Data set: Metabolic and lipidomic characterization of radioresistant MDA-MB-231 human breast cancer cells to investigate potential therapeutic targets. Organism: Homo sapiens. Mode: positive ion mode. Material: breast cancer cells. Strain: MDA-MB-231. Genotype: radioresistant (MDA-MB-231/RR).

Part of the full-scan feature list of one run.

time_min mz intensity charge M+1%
0.39 762.6 3.4e4 1 59
0.39 1035.6 2.7e4 - -
0.39 814.5 2.1e4 - -
0.39 563.1 3.1e4 - -
0.39 734.4 3.0e4 1 58
0.39 1036.1 2.8e4 - -
0.39 623.1 2.7e4 - -
0.39 791.2 2.3e4 - -
0.39 850.6 1.9e4 - -
0.39 1054.9 1.9e4 1 105
0.40 774.5 3.0e4 - -
0.40 1033.5 2.3e4 - -
0.40 607.9 2.1e4 - -
0.40 578.6 3.5e4 - -
0.40 591.0 2.3e4 - -
0.40 598.8 2.1e4 - -
0.40 985.0 1.9e4 - -
0.40 794.4 1.9e4 - -
0.40 834.0 3.2e4 - -
0.40 585.2 2.9e4 - -
0.40 815.8 2.5e4 - -
0.40 776.4 2.3e4 - -
0.40 622.5 2.0e4 - -
0.40 1042.1 2.0e4 - -
0.40 780.5 1.9e4 - -
0.40 791.6 1.8e4 - -
0.40 1055.6 1.8e4 1 99
0.40 624.8 2.5e4 - -
0.40 1060.8 2.4e4 - -
0.40 821.4 2.2e4 - -
0.40 592.2 1.9e4 - -
0.40 1008.4 1.8e4 - -
0.40 592.4 2.7e4 - -
0.40 626.3 2.1e4 - -
0.40 537.0 2.0e4 - -
0.40 1169.4 2.0e4 - -
0.41 576.5 3.2e4 - -
0.41 810.8 2.7e4 - -
0.41 1035.0 2.5e4 - -
0.41 703.5 2.4e4 - -
0.41 596.0 2.0e4 - -
0.41 770.6 1.8e4 1 72
0.41 704.5 2.7e4 1 59
0.41 895.5 2.7e4 - -
0.41 792.3 2.2e4 - -
0.41 792.5 2.1e4 - -
0.41 810.5 3.5e4 - -
0.41 816.7 3.4e4 - -
0.41 610.0 3.3e4 - -
0.41 895.0 2.6e4 - -
0.41 596.8 2.0e4 - -
0.41 1008.3 2.0e4 - -
0.41 733.5 3.4e4 - -
0.41 607.4 3.0e4 - -
0.41 1034.8 2.5e4 - -
0.41 834.2 2.5e4 - -
0.41 798.2 2.5e4 - -
0.41 607.1 2.2e4 - -
0.41 777.3 2.1e4 - -
0.41 706.5 2.0e4 - -
0.41 1027.1 1.9e4 - -
0.41 1033.3 1.8e4 - -
0.41 758.9 3.5e4 - -
0.41 822.9 2.7e4 - -
0.41 626.7 2.7e4 - -
0.41 750.4 2.2e4 - -
0.41 1038.5 2.1e4 - -
0.41 565.2 1.9e4 - -
0.41 722.3 1.9e4 - -
0.42 1014.3 3.4e4 - -
0.42 782.6 3.3e4 - -
0.42 795.6 2.8e4 - -
0.42 806.5 2.2e4 - -
0.42 685.0 2.1e4 - -
0.42 595.1 3.6e4 - -
0.42 532.3 3.0e4 - -
0.42 707.7 2.1e4 - -
0.42 564.3 2.1e4 - -
0.42 806.8 1.9e4 - -
0.42 819.9 3.1e4 - -
0.42 822.3 2.4e4 - -
0.42 721.3 2.4e4 - -
0.42 641.4 2.3e4 1 55
0.42 984.1 2.0e4 - -
0.42 840.6 1.9e4 - -
0.42 563.2 3.5e4 - -
0.42 614.9 2.4e4 - -
0.42 504.6 2.3e4 - -
0.42 1038.9 2.0e4 - -
0.42 607.7 2.0e4 - -
0.42 826.2 1.9e4 - -
0.43 732.1 3.1e4 - -
0.43 747.7 2.2e4 - -
0.43 809.6 2.0e4 - -
0.43 780.4 1.8e4 - -
0.43 832.3 2.6e4 - -
0.43 564.3 2.2e4 - -
0.43 1032.7 1.9e4 - -
0.43 817.3 3.5e4 - -
0.43 608.2 3.1e4 - -
0.43 1014.1 3.0e4 - -
0.43 828.5 2.1e4 1 61
0.43 794.8 1.8e4 - -
0.43 762.7 2.8e4 - -
0.43 777.2 2.2e4 1 59
0.43 579.9 2.1e4 - -
0.43 926.4 2.1e4 - -
0.43 796.0 2.1e4 - -
0.43 776.1 1.9e4 - -
0.43 775.8 1.8e4 - -
0.44 522.4 2.5e4 - -
0.44 613.0 2.3e4 - -
0.44 533.3 2.1e4 - -
0.44 812.7 2.0e4 - -
0.44 896.6 2.0e4 - -
0.44 836.1 1.9e4 - -
0.44 1044.3 1.9e4 - -
0.44 814.1 1.9e4 - -
0.44 639.1 1.8e4 - -
0.44 808.5 3.1e4 - -
0.44 783.5 2.4e4 - -
0.44 522.7 2.1e4 - -
0.44 563.5 2.1e4 - -
0.44 718.8 1.9e4 - -
0.44 813.8 1.8e4 - -
0.44 704.4 2.6e4 - -
0.44 758.0 2.5e4 - -
0.44 577.2 2.2e4 - -
0.44 622.9 2.0e4 - -
0.44 640.1 2.0e4 - -
0.44 759.1 3.4e4 - -
0.44 706.4 2.5e4 - -
0.44 585.2 2.5e4 - -
0.44 627.1 2.3e4 - -
0.44 772.6 1.9e4 - -
0.44 591.2 1.9e4 - -
0.44 692.4 1.8e4 - -
0.44 592.3 3.2e4 - -
0.44 821.5 3.1e4 - -
0.44 986.4 2.5e4 1 82
0.44 1041.6 2.2e4 - -
0.44 719.9 2.2e4 - -
0.44 810.9 2.1e4 - -
0.44 798.9 2.0e4 - -
0.44 835.5 1.9e4 - -
0.44 1043.6 1.8e4 - -
0.45 816.9 3.2e4 - -
0.45 626.8 2.4e4 - -
0.45 768.6 2.3e4 - -
0.45 1037.6 2.3e4 - -
0.45 798.5 2.2e4 - -
0.45 823.3 1.9e4 - -
0.45 563.2 3.5e4 - -
0.45 676.0 3.3e4 - -
0.45 785.8 3.2e4 - -
0.45 531.9 2.5e4 - -
0.45 623.2 2.1e4 - -
0.45 686.0 1.8e4 - -
0.45 625.2 3.4e4 - -
0.45 832.9 2.8e4 - -
0.45 576.5 2.7e4 - -
0.45 821.2 2.7e4 - -
0.45 773.9 2.6e4 - -
0.45 668.1 2.5e4 - -
0.45 745.4 1.9e4 - -
0.45 693.2 1.9e4 - -
0.45 719.2 1.8e4 - -
0.45 593.3 3.1e4 - -
0.45 585.1 2.6e4 - -
0.45 985.1 2.5e4 - -
0.45 805.6 2.1e4 1 81
0.45 576.4 2.1e4 - -
0.45 577.4 1.9e4 - -
0.45 1044.0 1.9e4 - -
0.45 796.1 1.8e4 - -
0.45 1034.7 2.2e4 - -
0.45 613.1 2.2e4 - -
0.45 793.3 1.9e4 - -
0.46 813.3 2.1e4 - -
0.46 480.5 2.0e4 - -
0.46 730.5 2.0e4 - -
0.46 537.2 2.0e4 - -
0.46 595.2 3.2e4 - -
0.46 895.5 2.8e4 - -
0.46 766.4 2.5e4 - -
0.46 1103.2 2.7e4 - -
0.46 1037.0 2.6e4 - -
0.46 504.6 2.4e4 - -
0.46 623.5 2.3e4 - -
0.46 606.7 2.1e4 - -
0.46 591.5 1.8e4 - -
0.46 815.1 3.1e4 - -
0.46 752.3 2.2e4 1 53
0.46 1027.1 2.1e4 - -
0.46 762.4 3.1e4 - -
0.46 1052.0 3.1e4 - -
0.46 1036.4 2.8e4 - -
0.46 576.2 2.6e4 - -
0.46 985.1 2.4e4 - -
0.46 849.3 1.9e4 - -
